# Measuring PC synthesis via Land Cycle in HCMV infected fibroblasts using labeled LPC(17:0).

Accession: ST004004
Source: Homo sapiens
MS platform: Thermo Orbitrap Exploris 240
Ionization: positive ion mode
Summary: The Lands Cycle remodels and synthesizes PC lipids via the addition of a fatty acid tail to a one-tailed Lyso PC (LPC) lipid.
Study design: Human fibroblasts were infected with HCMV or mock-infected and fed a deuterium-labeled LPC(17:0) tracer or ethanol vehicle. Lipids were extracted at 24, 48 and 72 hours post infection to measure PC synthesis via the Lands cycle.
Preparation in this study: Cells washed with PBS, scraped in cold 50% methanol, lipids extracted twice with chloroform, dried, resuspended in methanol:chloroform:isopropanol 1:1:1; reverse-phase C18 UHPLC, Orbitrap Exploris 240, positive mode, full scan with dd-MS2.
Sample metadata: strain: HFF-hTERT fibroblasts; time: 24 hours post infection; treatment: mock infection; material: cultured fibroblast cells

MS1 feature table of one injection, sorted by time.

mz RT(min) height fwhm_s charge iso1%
724.527 8.60 4.5e5 6 1 46
823.665 8.60 3.2e5 11 1 55
764.639 8.60 2.6e5 23 1 65
590.587 8.60 2.2e5 3 - -
773.652 8.60 1.9e5 4 - -
848.652 8.60 1.7e5 19 1 55
623.501 8.60 1.1e5 3 - -
618.545 8.60 1.1e5 3 - -
848.613 8.60 9.7e4 7 - -
361.274 8.60 8.1e4 9 - -
858.523 8.60 6.5e4 4 - -
882.657 8.60 5.8e4 4 - -
824.696 8.60 5.8e4 3 - -
913.816 8.61 5.7e5 4 1 59
722.665 8.61 4.8e5 7 1 58
758.605 8.61 4.7e5 7 1 55
632.634 8.61 3.3e5 4 1 56
782.650 8.61 2.9e5 6 1 55
850.652 8.61 2.7e5 4 1 47
878.685 8.61 2.3e5 4 1 58
780.587 8.61 2.1e5 8 1 51
866.743 8.61 1.6e5 5 1 68
686.571 8.61 1.5e5 3 - -
668.582 8.61 1.3e5 14 - -
860.674 8.61 1.2e5 4 - -
774.542 8.61 9.6e4 6 - -
802.569 8.61 8.6e4 7 - -
804.693 8.61 8.4e4 8 - -
922.690 8.61 8.2e4 3 - -
296.295 8.61 8.2e4 4 - -
566.570 8.61 7.4e4 19 - -
277.180 8.61 6.5e4 13 - -
730.574 8.61 6.4e4 9 - -
906.774 8.61 5.7e4 12 - -
762.624 8.61 5.6e4 13 - -
643.527 8.63 6.6e5 7 1 49
339.289 8.63 2.4e5 5 - -
800.652 8.63 2.2e5 8 - -
552.535 8.63 1.8e5 6 - -
849.681 8.63 1.7e5 12 1 44
